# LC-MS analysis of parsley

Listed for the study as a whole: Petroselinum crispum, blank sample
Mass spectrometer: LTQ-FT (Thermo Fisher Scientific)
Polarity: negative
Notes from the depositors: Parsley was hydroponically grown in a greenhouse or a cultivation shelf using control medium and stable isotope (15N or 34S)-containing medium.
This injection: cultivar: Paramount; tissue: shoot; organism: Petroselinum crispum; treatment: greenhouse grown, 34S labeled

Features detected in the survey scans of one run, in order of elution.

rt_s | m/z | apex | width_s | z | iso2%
6106 | 409.3328 | 2.2e4 | 23 | 1 | -
6106 | 477.3269 | 1.9e4 | 168 | 1 | -
6106 | 397.3329 | 1.0e4 | 87 | - | -
6109 | 299.2594 | 1.4e4 | 53 | - | -
6109 | 505.3742 | 1.3e4 | 42 | - | -
6117 | 561.2891 | 1.1e4 | 17 | - | -
6119 | 851.5161 | 3.8e4 | 30 | 1 | -
6119 | 823.4859 | 3.8e4 | 14 | 1 | -
6119 | 742.5064 | 3.7e4 | 102 | 1 | -
6123 | 1115.6000 | 7.1e4 | 28 | 1 | 26
6123 | 953.5996 | 6.5e4 | 45 | 1 | 54
6123 | 917.6209 | 5.7e4 | 66 | 1 | -
6123 | 1031.6159 | 3.4e4 | 56 | 1 | -
6123 | 1047.5841 | 3.1e4 | 60 | 1 | -
6123 | 853.5295 | 1.9e4 | 20 | - | -
6127 | 980.6168 | 2.3e4 | 42 | 1 | -
6127 | 944.9418 | 1.4e4 | 187 | - | -
6130 | 991.8426 | 1.2e4 | 91 | - | -
6133 | 729.4448 | 1.2e4 | 18 | - | -
6135 | 1002.8722 | 1.1e4 | 77 | - | -
6138 | 759.4688 | 1.2e5 | 15 | 1 | 16
6138 | 807.4889 | 1.0e5 | 21 | 1 | 11
6138 | 795.4459 | 4.3e4 | 15 | 1 | -
6138 | 797.4555 | 2.8e4 | 18 | - | -
6138 | 801.5187 | 1.1e4 | 29 | - | -
6141 | 725.4644 | 6.4e4 | 28 | 1 | -
6141 | 430.9740 | 3.7e4 | 78 | - | -
6145 | 844.9481 | 1.3e4 | 218 | 1 | -
6148 | 467.3740 | 1.7e4 | 68 | 1 | -
6155 | 839.4820 | 1.7e4 | 23 | - | -
6155 | 471.3479 | 1.3e4 | 16 | - | -
6159 | 849.5014 | 1.2e5 | 26 | 1 | 15
6163 | 605.2409 | 3.9e4 | 19 | 1 | -
6167 | 847.5001 | 9.5e4 | 32 | 1 | -
6167 | 709.4509 | 9.3e4 | 22 | 1 | 11
6167 | 997.5751 | 3.3e4 | 22 | 1 | -
6167 | 745.4347 | 2.9e4 | 18 | 1 | 33
6170 | 755.4597 | 1.1e5 | 26 | 1 | 9
6170 | 806.4898 | 1.1e4 | 35 | - | -
6173 | 537.4882 | 1.2e4 | 52 | - | -
6177 | 430.2161 | 1.0e4 | 103 | - | -
6181 | 767.4612 | 5.4e4 | 21 | 1 | -
6185 | 687.5789 | 9.5e4 | 188 | 1 | 22
6185 | 953.8590 | 5.1e4 | 115 | - | -
6185 | 411.3486 | 3.0e4 | 20 | 1 | -
6185 | 1002.8648 | 2.4e4 | 122 | - | -
6185 | 678.5530 | 1.9e4 | 137 | - | -
6185 | 379.1590 | 1.7e4 | 17 | - | -
6185 | 842.6371 | 1.0e4 | 64 | - | -
6190 | 455.3166 | 1.6e4 | 11 | - | -
6194 | 989.8332 | 3.6e4 | 127 | 1 | -
6194 | 901.5111 | 3.2e4 | 27 | 1 | -
6196 | 677.5502 | 3.7e4 | 198 | - | -
6196 | 429.2137 | 2.7e4 | 103 | - | -
6196 | 535.3643 | 2.3e4 | 14 | 1 | -
6196 | 679.5483 | 1.9e4 | 176 | 1 | -
6196 | 1094.9330 | 1.5e4 | 291 | - | -
6196 | 561.2520 | 1.3e4 | 18 | - | -
6200 | 709.4816 | 2.5e4 | 72 | 1 | -
6200 | 823.4822 | 1.1e4 | 14 | - | -
6204 | 715.5938 | 1.0e4 | 143 | - | -
6208 | 999.8626 | 1.3e5 | 159 | 1 | 43
6212 | 453.2713 | 4.9e4 | 237 | 1 | -
6212 | 954.8604 | 3.7e4 | 121 | - | -
6212 | 455.3749 | 1.0e4 | 45 | - | -
6212 | 469.3904 | 1.0e4 | 23 | - | -
6216 | 407.2658 | 7.4e4 | 227 | 1 | -
6216 | 809.5056 | 6.6e4 | 19 | 1 | -
6219 | 727.4776 | 3.9e4 | 29 | 1 | -
6223 | 679.4254 | 1.8e4 | 34 | 1 | -
6223 | 695.4164 | 1.4e4 | 37 | - | -
6227 | 955.8604 | 2.1e4 | 127 | 1 | -
6230 | 807.4901 | 4.3e4 | 41 | 1 | -
6233 | 811.5613 | 3.7e4 | 49 | 1 | -
6233 | 787.4657 | 1.2e4 | 83 | - | -
6236 | 945.6280 | 2.7e4 | 19 | 2 | -
6239 | 661.4117 | 8.0e4 | 41 | 1 | 12
6239 | 645.4166 | 6.7e4 | 16 | 1 | -
6239 | 707.4175 | 4.6e4 | 33 | 1 | -
6239 | 849.5008 | 2.5e4 | 19 | 1 | 26
6239 | 1245.8321 | 2.2e4 | 12 | 2 | -
6239 | 615.4067 | 2.2e4 | 41 | 1 | -
6239 | 689.4060 | 2.0e4 | 19 | 1 | -
6239 | 1254.3327 | 1.7e4 | 12 | 1 | -
6239 | 651.3823 | 1.5e4 | 41 | 1 | 42
6239 | 1254.8406 | 1.2e4 | 12 | - | -
6239 | 1243.8172 | 1.1e4 | 12 | 1 | -
6242 | 853.5297 | 1.2e4 | 36 | - | -
6242 | 505.3757 | 1.1e4 | 140 | - | -
6253 | 835.5225 | 1.2e5 | 17 | 1 | 12
6253 | 825.4940 | 1.9e4 | 18 | 1 | -
6256 | 1038.5106 | 3.4e4 | 36 | 1 | 14
6262 | 381.3378 | 1.5e4 | 23 | - | -
6262 | 425.3649 | 1.5e4 | 23 | 1 | -
6265 | 675.3609 | 1.7e4 | 27 | - | -
6267 | 943.5207 | 1.0e5 | 36 | 1 | 49
6270 | 970.5380 | 7.9e4 | 27 | 1 | 22
6273 | 1021.5365 | 6.9e4 | 36 | 1 | 17
6273 | 1037.5068 | 5.6e4 | 36 | - | -
6273 | 1044.9340 | 1.7e4 | 288 | - | -
